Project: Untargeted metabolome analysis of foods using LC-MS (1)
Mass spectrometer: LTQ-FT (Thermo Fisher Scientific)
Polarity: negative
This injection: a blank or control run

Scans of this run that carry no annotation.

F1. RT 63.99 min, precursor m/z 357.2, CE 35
288.9; 3%
294.6; 5%
310.5; 4%
311.2; 15%
312.1; 7%
313.5; 4%
321.3; 5%
323.3; 8%
339.2; 100%
341.2; 18%

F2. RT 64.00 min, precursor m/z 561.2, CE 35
308.3; 31%
318.2; 35%
343.9; 34%
393.4; 33%
465.3; 54%
475.3; 31%
487.7; 67%
498.7; 37%
517.1; 97%
543.0; 100%

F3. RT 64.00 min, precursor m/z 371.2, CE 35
215.1; 4%
255.5; 2%
271.2; 4%
291.5; 4%
299.1; 2%
315.0; 3%
325.1; 18%
327.4; 8%
335.6; 5%
353.3; 100%

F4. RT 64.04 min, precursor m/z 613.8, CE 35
358.2; 42%
455.9; 100%
474.5; 29%
526.0; 35%
531.6; 37%
556.9; 30%
568.1; 69%
577.4; 32%
595.9; 46%
604.0; 30%

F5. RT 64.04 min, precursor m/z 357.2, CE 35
185.3; 4%
297.3; 5%
311.2; 17%
313.3; 6%
314.1; 4%
321.2; 4%
323.4; 10%
339.4; 100%
340.7; 3%
341.5; 8%

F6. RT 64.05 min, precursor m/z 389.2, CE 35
199.1; 11%
219.2; 6%
239.2; 6%
293.0; 9%
315.0; 19%
343.1; 18%
345.1; 24%
346.0; 14%
353.4; 11%
371.3; 100%

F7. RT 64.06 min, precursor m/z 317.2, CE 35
219.1; 1%
239.3; 1%
243.2; 2%
255.1; 2%
259.1; 1%
273.5; 5%
274.3; 1%
281.1; 3%
283.3; 5%
299.3; 100%

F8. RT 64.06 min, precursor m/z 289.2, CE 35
242.9; 1%
243.9; 1%
245.1; 2%
253.1; 2%
271.3; 100%
273.3; 3%

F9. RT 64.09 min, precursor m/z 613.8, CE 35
293.9; 54%
428.1; 44%
479.3; 58%
492.2; 46%
533.1; 44%
549.1; 53%
559.5; 45%
567.1; 70%
569.7; 100%
596.5; 87%

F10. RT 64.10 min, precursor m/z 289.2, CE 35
131.0; 2%
226.3; 1%
243.8; 1%
245.1; 3%
246.2; 1%
253.2; 2%
259.4; 2%
271.2; 100%
273.3; 5%

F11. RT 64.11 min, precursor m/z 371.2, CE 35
201.2; 6%
277.1; 5%
297.3; 5%
305.1; 3%
325.3; 12%
327.3; 14%
337.1; 3%
353.2; 100%
354.0; 3%
355.6; 3%

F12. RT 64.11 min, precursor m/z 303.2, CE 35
143.0; 1%
205.0; 1%
223.4; 1%
245.0; 2%
257.0; 5%
259.0; 4%
267.3; 2%
285.3; 100%
287.4; 2%

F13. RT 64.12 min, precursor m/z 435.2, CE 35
152.9; 18%
339.2; 40%
355.3; 23%
378.4; 16%
389.1; 44%
390.3; 28%
391.5; 19%
399.1; 41%
400.3; 34%
416.9; 100%

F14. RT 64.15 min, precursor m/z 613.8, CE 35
367.4; 22%
517.2; 20%
523.9; 25%
530.1; 27%
541.5; 32%
567.7; 39%
595.3; 100%
596.1; 76%
598.9; 35%
604.1; 33%

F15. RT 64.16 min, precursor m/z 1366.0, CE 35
1206.0; 100%
1346.2; 77%
1347.2; 75%

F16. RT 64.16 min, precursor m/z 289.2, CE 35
143.1; 1%
245.2; 3%
271.2; 100%
273.4; 3%

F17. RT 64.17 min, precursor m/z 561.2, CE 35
305.3; 14%
441.4; 18%
493.2; 44%
514.3; 14%
515.1; 55%
517.1; 29%
524.9; 16%
526.4; 12%
530.6; 21%
542.9; 100%

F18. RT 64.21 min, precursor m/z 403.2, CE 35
289.4; 15%
303.5; 27%
307.1; 27%
343.4; 17%
357.1; 100%
359.2; 29%
359.9; 17%
367.4; 19%
375.2; 22%
385.0; 78%

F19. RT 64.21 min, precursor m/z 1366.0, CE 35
748.5; 100%

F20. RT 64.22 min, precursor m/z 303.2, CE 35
188.1; 1%
241.2; 2%
257.0; 2%
259.2; 2%
261.0; 1%
267.1; 2%
275.5; 1%
285.3; 100%
287.4; 3%
300.2; 2%

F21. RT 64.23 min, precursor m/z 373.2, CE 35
255.3; 8%
289.3; 5%
326.3; 6%
327.3; 23%
329.7; 9%
337.4; 16%
339.4; 15%
345.2; 7%
355.4; 100%
357.4; 13%

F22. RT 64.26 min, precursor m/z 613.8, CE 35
419.1; 14%
546.3; 22%
557.1; 18%
558.6; 14%
567.0; 17%
568.1; 38%
583.6; 13%
595.1; 100%
596.1; 26%
613.9; 24%

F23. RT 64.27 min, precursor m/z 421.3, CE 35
333.7; 14%
341.4; 30%
355.5; 17%
357.3; 100%
362.9; 13%
375.1; 35%
383.0; 20%
386.3; 11%
403.2; 76%
404.1; 13%

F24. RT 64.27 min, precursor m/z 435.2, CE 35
294.9; 10%
337.6; 11%
369.2; 17%
388.9; 31%
391.0; 13%
399.1; 26%
400.2; 35%
417.2; 100%
418.1; 13%
435.2; 19%

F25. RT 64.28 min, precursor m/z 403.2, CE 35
143.2; 22%
246.9; 34%
275.1; 23%
303.3; 57%
315.3; 22%
317.0; 23%
357.2; 100%
358.3; 22%
359.2; 47%
385.3; 93%

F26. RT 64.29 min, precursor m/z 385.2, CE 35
145.0; 8%
229.3; 6%
291.6; 5%
339.3; 9%
340.9; 24%
341.5; 6%
349.4; 16%
356.9; 8%
367.2; 100%
376.2; 5%

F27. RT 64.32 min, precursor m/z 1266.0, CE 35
575.5; 20%
1006.0; 100%
1105.8; 33%
1241.2; 32%
1246.2; 31%
1265.8; 47%

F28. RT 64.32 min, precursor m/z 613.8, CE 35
409.3; 11%
433.4; 28%
437.5; 20%
510.1; 18%
567.0; 38%
570.2; 33%
574.0; 17%
577.1; 20%
595.4; 100%
596.3; 21%

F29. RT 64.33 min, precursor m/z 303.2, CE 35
158.9; 1%
241.2; 2%
257.1; 2%
258.8; 1%
260.1; 1%
285.2; 100%
287.3; 3%

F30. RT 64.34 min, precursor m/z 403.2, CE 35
247.4; 13%
271.2; 9%
273.1; 8%
313.8; 14%
357.3; 31%
359.4; 18%
365.4; 19%
367.3; 25%
385.1; 100%
387.5; 9%

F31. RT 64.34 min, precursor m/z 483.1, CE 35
321.2; 18%
389.0; 22%
436.7; 26%
437.3; 48%
439.3; 23%
447.1; 28%
448.2; 23%
464.4; 39%
465.4; 100%
466.2; 19%

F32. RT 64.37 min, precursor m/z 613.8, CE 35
458.2; 35%
502.3; 32%
517.3; 44%
548.9; 40%
552.5; 32%
568.0; 40%
569.5; 57%
578.1; 37%
594.5; 100%
595.6; 60%

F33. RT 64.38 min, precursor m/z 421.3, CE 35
307.3; 17%
325.3; 33%
356.9; 28%
357.7; 23%
361.4; 18%
373.6; 16%
375.2; 100%
377.7; 19%
386.3; 30%
403.2; 55%

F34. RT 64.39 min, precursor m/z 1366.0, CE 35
1132.4; 30%
1199.3; 100%
1329.4; 45%

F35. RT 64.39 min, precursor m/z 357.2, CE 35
185.9; 3%
257.1; 3%
285.2; 2%
311.0; 14%
313.1; 3%
323.3; 6%
337.3; 3%
339.3; 100%
341.3; 15%
357.5; 2%

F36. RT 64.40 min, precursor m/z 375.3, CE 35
231.2; 11%
245.3; 5%
303.1; 7%
311.7; 16%
329.1; 37%
331.3; 19%
339.3; 10%
357.3; 100%
358.3; 5%
359.3; 17%

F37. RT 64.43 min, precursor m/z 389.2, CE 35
235.5; 7%
256.3; 9%
275.4; 14%
301.0; 7%
303.5; 13%
343.1; 21%
345.3; 10%
353.3; 25%
371.1; 100%
371.9; 18%

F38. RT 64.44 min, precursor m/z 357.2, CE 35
241.4; 5%
311.0; 31%
313.1; 17%
321.1; 17%
323.4; 6%
325.4; 5%
329.3; 6%
339.3; 100%
340.4; 8%
341.2; 38%

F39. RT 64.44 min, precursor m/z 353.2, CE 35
215.1; 7%
241.3; 8%
259.3; 12%
268.2; 3%
307.1; 11%
309.1; 10%
315.3; 5%
335.3; 100%
336.2; 4%
337.3; 18%

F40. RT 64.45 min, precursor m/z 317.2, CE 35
255.1; 1%
257.0; 1%
271.1; 3%
273.0; 2%
281.2; 3%
283.3; 2%
289.3; 1%
299.3; 100%
300.3; 2%
301.4; 2%

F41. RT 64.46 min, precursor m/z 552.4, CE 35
226.0; 26%
346.2; 30%
357.2; 28%
456.3; 100%
506.2; 41%
508.2; 31%
516.3; 58%
534.2; 44%
535.3; 74%
537.3; 30%

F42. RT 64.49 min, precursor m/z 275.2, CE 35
257.3; 100%
259.3; 2%

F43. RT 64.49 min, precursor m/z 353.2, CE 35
173.0; 6%
257.3; 4%
259.4; 10%
291.4; 6%
297.1; 4%
307.0; 12%
309.4; 7%
324.7; 6%
335.4; 100%
337.3; 20%

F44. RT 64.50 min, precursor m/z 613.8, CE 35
355.1; 23%
477.5; 35%
482.7; 25%
517.3; 25%
566.9; 39%
568.0; 27%
578.1; 45%
584.0; 41%
595.1; 25%
595.8; 100%

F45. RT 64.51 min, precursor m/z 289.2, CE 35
217.0; 2%
227.5; 2%
234.3; 2%
245.5; 3%
253.1; 2%
260.2; 1%
271.1; 100%
273.2; 4%

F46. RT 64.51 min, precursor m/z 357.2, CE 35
215.1; 5%
257.2; 4%
283.2; 5%
311.1; 14%
313.2; 6%
314.3; 4%
315.5; 6%
323.4; 7%
339.3; 100%
341.2; 10%

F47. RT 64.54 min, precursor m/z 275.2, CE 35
257.2; 100%
259.2; 2%

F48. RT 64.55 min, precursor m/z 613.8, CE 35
456.0; 21%
529.5; 21%
555.3; 24%
567.2; 73%
568.2; 56%
569.7; 32%
584.0; 39%
595.1; 45%
595.8; 48%
605.0; 100%

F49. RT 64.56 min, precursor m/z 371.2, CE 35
183.1; 5%
185.0; 4%
193.1; 3%
267.2; 2%
308.7; 2%
326.1; 4%
335.3; 9%
353.3; 100%
355.5; 14%
356.3; 3%

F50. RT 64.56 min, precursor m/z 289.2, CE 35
243.0; 2%
245.2; 1%
253.2; 2%
253.9; 2%
271.2; 100%
271.9; 2%
273.2; 4%

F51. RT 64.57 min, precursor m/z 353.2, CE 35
184.2; 6%
259.4; 17%
271.5; 4%
285.3; 4%
307.0; 13%
309.4; 10%
311.2; 4%
317.2; 10%
335.3; 100%
337.3; 18%

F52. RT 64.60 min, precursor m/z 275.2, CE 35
195.3; 1%
257.2; 100%
259.1; 1%

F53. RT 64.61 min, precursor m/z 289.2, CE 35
245.1; 3%
253.1; 1%
271.3; 100%
273.2; 1%

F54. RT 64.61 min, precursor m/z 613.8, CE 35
358.9; 44%
395.1; 47%
396.3; 34%
464.4; 30%
467.2; 65%
497.7; 37%
567.4; 100%
589.8; 56%
595.3; 69%
596.5; 47%

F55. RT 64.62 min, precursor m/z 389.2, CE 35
191.0; 7%
219.1; 6%
292.9; 19%
303.3; 14%
309.4; 7%
317.4; 7%
327.3; 14%
353.3; 25%
371.0; 100%
372.0; 31%

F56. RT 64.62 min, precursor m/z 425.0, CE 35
331.3; 13%
359.0; 18%
365.2; 23%
379.0; 41%
381.4; 100%
386.9; 11%
397.2; 30%
406.5; 55%
407.4; 24%
408.1; 17%

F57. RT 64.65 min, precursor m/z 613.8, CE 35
338.2; 24%
405.3; 45%
414.4; 23%
486.4; 25%
517.3; 17%
545.9; 57%
568.3; 36%
577.3; 100%
595.4; 31%
596.3; 24%

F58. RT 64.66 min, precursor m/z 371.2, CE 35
245.2; 3%
283.0; 3%
303.3; 3%
311.5; 5%
325.2; 12%
326.9; 7%
337.2; 3%
339.2; 6%
353.4; 100%
355.2; 11%

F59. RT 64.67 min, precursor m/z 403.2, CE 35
273.3; 24%
289.0; 25%
307.1; 26%
315.2; 43%
339.3; 46%
343.4; 23%
357.3; 79%
367.0; 35%
368.1; 26%
385.4; 100%

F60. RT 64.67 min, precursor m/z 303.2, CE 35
246.1; 1%
259.0; 3%
260.2; 1%
267.2; 1%
273.9; 1%
285.2; 100%
286.0; 1%
287.4; 2%

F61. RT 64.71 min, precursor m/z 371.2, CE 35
203.4; 3%
215.2; 4%
297.2; 2%
311.1; 3%
325.2; 8%
327.2; 5%
335.3; 5%
337.3; 3%
353.2; 100%
354.7; 2%

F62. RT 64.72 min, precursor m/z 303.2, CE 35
241.0; 1%
259.2; 2%
285.3; 100%
287.5; 2%

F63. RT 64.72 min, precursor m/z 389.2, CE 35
227.3; 16%
289.2; 33%
295.1; 14%
303.4; 12%
325.3; 12%
335.2; 19%
343.1; 19%
354.2; 12%
355.6; 12%
371.2; 100%

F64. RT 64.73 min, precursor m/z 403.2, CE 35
273.3; 20%
287.4; 21%
301.2; 27%
307.1; 44%
339.4; 29%
341.4; 32%
357.2; 100%
359.2; 39%
367.2; 31%
385.2; 75%

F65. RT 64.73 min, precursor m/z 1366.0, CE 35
1206.3; 25%
1347.1; 100%

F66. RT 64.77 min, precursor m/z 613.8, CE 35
537.1; 21%
546.3; 26%
551.7; 26%
558.9; 27%
567.0; 45%
568.8; 26%
570.3; 39%
578.4; 44%
595.1; 100%
596.0; 22%

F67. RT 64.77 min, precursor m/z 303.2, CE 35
223.4; 1%
242.9; 1%
259.1; 1%
285.3; 100%
287.3; 3%

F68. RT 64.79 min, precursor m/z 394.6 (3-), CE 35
249.2; 26%
264.0; 57%
326.0; 31%
349.0; 51%
351.3; 94%
356.0; 27%
356.9; 45%
359.2; 30%
376.4; 41%
377.1; 100%

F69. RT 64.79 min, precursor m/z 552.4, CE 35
221.9; 98%
455.7; 53%
505.8; 50%
516.2; 100%
521.5; 68%
523.1; 62%
525.9; 58%
533.4; 50%
534.9; 48%
543.5; 91%

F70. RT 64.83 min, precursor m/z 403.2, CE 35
227.0; 23%
233.2; 25%
245.2; 27%
289.2; 48%
303.3; 69%
339.3; 38%
343.2; 26%
357.2; 90%
385.2; 100%
387.6; 31%

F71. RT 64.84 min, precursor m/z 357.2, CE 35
229.3; 4%
257.1; 3%
283.3; 3%
285.3; 6%
311.1; 10%
313.3; 5%
323.2; 8%
339.3; 100%
341.3; 11%
355.4; 4%

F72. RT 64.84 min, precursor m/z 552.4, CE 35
220.1; 41%
221.9; 36%
230.9; 100%
372.4; 61%
423.7; 45%
456.4; 100%
506.3; 39%
516.2; 54%
542.2; 42%
552.7; 89%

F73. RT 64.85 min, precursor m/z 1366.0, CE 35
1017.1; 100%

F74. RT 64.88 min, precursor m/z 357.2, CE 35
285.0; 7%
295.8; 4%
311.1; 10%
313.2; 8%
321.4; 4%
323.4; 10%
325.1; 4%
339.3; 100%
340.3; 4%
341.3; 19%

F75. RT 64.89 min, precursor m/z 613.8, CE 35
265.9; 53%
313.2; 47%
417.2; 54%
578.2; 100%
596.0; 29%

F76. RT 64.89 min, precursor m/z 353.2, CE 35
157.0; 3%
259.3; 10%
262.9; 4%
293.1; 3%
307.3; 5%
309.2; 6%
318.0; 4%
335.3; 100%
336.2; 3%
337.2; 17%

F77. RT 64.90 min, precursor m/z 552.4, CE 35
203.9; 27%
221.8; 78%
403.0; 27%
456.3; 100%
480.2; 22%
506.2; 69%
514.3; 54%
516.3; 22%
533.9; 30%
543.0; 35%

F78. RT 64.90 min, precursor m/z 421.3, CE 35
199.1; 28%
277.4; 23%
325.2; 90%
355.2; 24%
357.5; 100%
375.3; 58%
377.9; 28%
385.2; 26%
403.2; 72%
404.1; 32%

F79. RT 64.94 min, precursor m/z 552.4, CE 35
456.2; 100%
457.2; 43%
462.3; 44%
465.4; 54%
492.0; 44%
505.9; 67%
513.9; 60%
516.4; 79%
534.1; 79%
552.8; 36%

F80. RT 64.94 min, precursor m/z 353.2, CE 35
183.1; 4%
211.2; 4%
235.1; 3%
243.0; 3%
259.1; 13%
265.2; 4%
307.2; 10%
309.3; 10%
335.2; 100%
337.5; 14%

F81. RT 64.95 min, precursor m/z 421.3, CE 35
253.3; 21%
339.2; 26%
341.4; 16%
357.4; 100%
374.8; 57%
375.4; 32%
386.2; 22%
389.3; 22%
403.1; 58%
404.8; 18%

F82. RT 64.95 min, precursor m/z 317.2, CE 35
147.0; 1%
221.3; 1%
229.1; 1%
249.1; 1%
255.5; 2%
257.1; 1%
270.8; 7%
273.0; 3%
283.4; 1%
299.3; 100%

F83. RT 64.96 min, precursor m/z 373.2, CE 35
219.2; 6%
241.2; 7%
327.2; 30%
329.5; 8%
337.2; 18%
339.2; 7%
344.8; 7%
350.7; 10%
355.2; 100%
357.1; 18%

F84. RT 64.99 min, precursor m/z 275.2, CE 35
257.2; 100%
259.3; 2%

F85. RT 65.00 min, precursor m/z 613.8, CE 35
245.7; 40%
281.9; 35%
464.7; 37%
517.7; 56%
523.9; 51%
533.2; 33%
550.0; 59%
567.8; 36%
579.4; 44%
595.3; 100%

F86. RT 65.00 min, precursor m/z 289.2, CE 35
175.0; 1%
245.1; 3%
260.8; 1%
262.2; 1%
271.2; 100%
271.9; 2%
273.2; 1%

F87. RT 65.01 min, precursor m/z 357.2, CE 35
259.3; 3%
271.4; 4%
299.4; 6%
311.1; 21%
313.2; 11%
321.2; 3%
323.3; 4%
339.3; 100%
341.2; 13%
348.8; 5%

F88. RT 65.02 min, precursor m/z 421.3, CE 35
199.0; 35%
281.2; 45%
299.5; 35%
303.2; 79%
339.5; 52%
357.4; 44%
374.0; 73%
375.2; 81%
403.2; 100%
404.7; 54%

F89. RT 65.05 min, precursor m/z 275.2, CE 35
257.3; 100%
259.1; 3%

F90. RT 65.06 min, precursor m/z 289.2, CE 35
226.1; 1%
245.2; 4%
271.2; 100%
271.9; 1%
273.0; 2%

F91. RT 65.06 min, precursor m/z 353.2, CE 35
126.9; 3%
183.8; 3%
239.2; 3%
271.2; 2%
285.4; 2%
307.2; 3%
309.1; 6%
319.3; 3%
335.3; 100%
337.3; 13%

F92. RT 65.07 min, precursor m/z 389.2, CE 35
289.3; 16%
291.5; 13%
295.5; 12%
321.2; 12%
331.2; 11%
343.2; 38%
345.1; 47%
353.3; 53%
371.1; 100%
371.9; 20%

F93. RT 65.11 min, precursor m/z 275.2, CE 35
257.2; 100%
259.2; 4%

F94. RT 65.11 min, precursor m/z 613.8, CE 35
242.9; 27%
411.4; 24%
517.2; 24%
522.3; 20%
563.2; 21%
567.1; 100%
568.2; 41%
594.8; 39%
595.5; 57%
596.3; 22%

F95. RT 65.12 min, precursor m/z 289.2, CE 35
209.2; 1%
245.2; 2%
260.6; 1%
271.3; 100%
273.2; 2%
274.9; 1%

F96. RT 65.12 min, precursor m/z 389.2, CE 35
247.2; 8%
275.2; 15%
289.2; 10%
325.3; 9%
327.3; 10%
343.0; 25%
345.3; 26%
351.0; 10%
353.5; 17%
371.3; 100%

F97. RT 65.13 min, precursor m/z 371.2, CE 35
265.0; 3%
315.2; 4%
325.2; 9%
327.1; 7%
329.4; 5%
335.3; 9%
339.4; 6%
353.3; 100%
355.4; 7%
362.4; 5%

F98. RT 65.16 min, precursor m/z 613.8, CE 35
515.3; 28%
556.0; 24%
567.1; 30%
568.1; 100%
569.1; 55%
569.8; 43%
582.6; 44%
585.3; 29%
595.4; 80%
597.1; 51%

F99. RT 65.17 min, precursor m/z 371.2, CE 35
259.4; 4%
277.3; 4%
298.7; 3%
303.0; 3%
313.4; 6%
325.1; 5%
327.2; 8%
333.1; 4%
353.3; 100%
355.4; 10%

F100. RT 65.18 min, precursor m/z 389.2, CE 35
275.4; 11%
289.2; 11%
293.0; 19%
327.4; 8%
343.2; 27%
344.7; 9%
345.4; 15%
353.4; 12%
357.3; 10%
371.3; 100%

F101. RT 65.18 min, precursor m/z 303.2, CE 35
223.2; 1%
241.0; 1%
257.1; 1%
267.2; 2%
285.3; 100%
287.3; 2%

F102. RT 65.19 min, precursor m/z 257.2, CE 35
92.9; 19%
183.2; 5%
195.2; 12%
197.1; 23%
211.2; 43%
213.1; 100%
221.1; 12%
229.3; 5%
239.2; 65%
241.2; 73%

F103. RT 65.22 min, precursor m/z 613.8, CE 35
353.3; 22%
388.1; 65%
469.4; 21%
498.6; 28%
515.0; 17%
567.2; 100%
568.1; 66%
570.3; 26%
595.1; 91%
596.1; 16%

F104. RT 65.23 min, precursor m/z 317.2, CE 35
229.2; 31%
271.6; 28%
299.4; 100%

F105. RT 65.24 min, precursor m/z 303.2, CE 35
223.2; 2%
241.3; 1%
257.2; 2%
267.2; 1%
285.3; 100%
287.3; 5%

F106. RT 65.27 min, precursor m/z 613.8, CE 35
273.0; 48%
291.2; 40%
301.4; 42%
320.2; 41%
389.0; 46%
505.5; 55%
526.4; 100%
567.2; 44%
584.0; 45%
596.1; 79%

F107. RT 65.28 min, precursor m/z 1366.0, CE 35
1206.2; 13%
1343.3; 100%

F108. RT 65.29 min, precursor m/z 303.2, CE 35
155.1; 2%
167.2; 2%
223.3; 1%
257.1; 2%
267.1; 3%
285.3; 100%
287.3; 3%

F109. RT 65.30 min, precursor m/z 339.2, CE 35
183.0; 24%
183.9; 4%
197.3; 5%
239.0; 4%
275.2; 4%
293.7; 6%
294.8; 7%
321.2; 100%
322.1; 11%
323.3; 12%

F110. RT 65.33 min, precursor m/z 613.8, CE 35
368.0; 38%
381.4; 33%
384.4; 29%
447.6; 29%
464.0; 37%
481.5; 27%
569.0; 100%
570.1; 35%
571.1; 30%
575.1; 25%

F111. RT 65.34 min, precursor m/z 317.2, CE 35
147.0; 2%
156.8; 2%
183.3; 2%
239.5; 1%
261.5; 1%
273.2; 1%
281.1; 2%
283.1; 2%
299.3; 100%
301.3; 2%

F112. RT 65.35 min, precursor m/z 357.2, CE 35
263.4; 3%
269.5; 4%
295.2; 6%
297.2; 4%
301.4; 6%
311.2; 13%
321.3; 3%
323.5; 4%
339.3; 100%
341.4; 16%

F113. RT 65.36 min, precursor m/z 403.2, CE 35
181.0; 13%
190.8; 14%
289.3; 16%
297.3; 25%
317.3; 16%
339.3; 27%
357.2; 100%
359.1; 31%
364.9; 18%
385.2; 89%

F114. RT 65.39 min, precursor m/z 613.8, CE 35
211.2; 18%
433.0; 25%
499.3; 26%
511.7; 20%
517.6; 23%
545.8; 14%
595.4; 100%
596.3; 76%
598.9; 23%
605.0; 16%

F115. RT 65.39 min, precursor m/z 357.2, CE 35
157.0; 3%
238.9; 4%
285.2; 4%
297.1; 5%
310.7; 9%
322.0; 4%
324.9; 4%
338.2; 4%
339.4; 100%
341.3; 12%

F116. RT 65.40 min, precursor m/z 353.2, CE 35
229.2; 3%
257.2; 3%
259.2; 5%
267.3; 2%
272.0; 6%
295.2; 3%
309.1; 5%
317.3; 2%
335.2; 100%
337.3; 22%

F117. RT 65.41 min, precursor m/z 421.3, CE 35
325.4; 18%
335.2; 19%
339.2; 21%
357.3; 47%
375.3; 53%
378.5; 21%
385.1; 30%
403.2; 100%
412.0; 45%
413.2; 37%

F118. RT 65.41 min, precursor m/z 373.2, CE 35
217.2; 3%
229.0; 3%
256.9; 3%
269.3; 5%
327.2; 9%
329.1; 13%
337.3; 15%
341.2; 4%
355.3; 100%
357.2; 11%
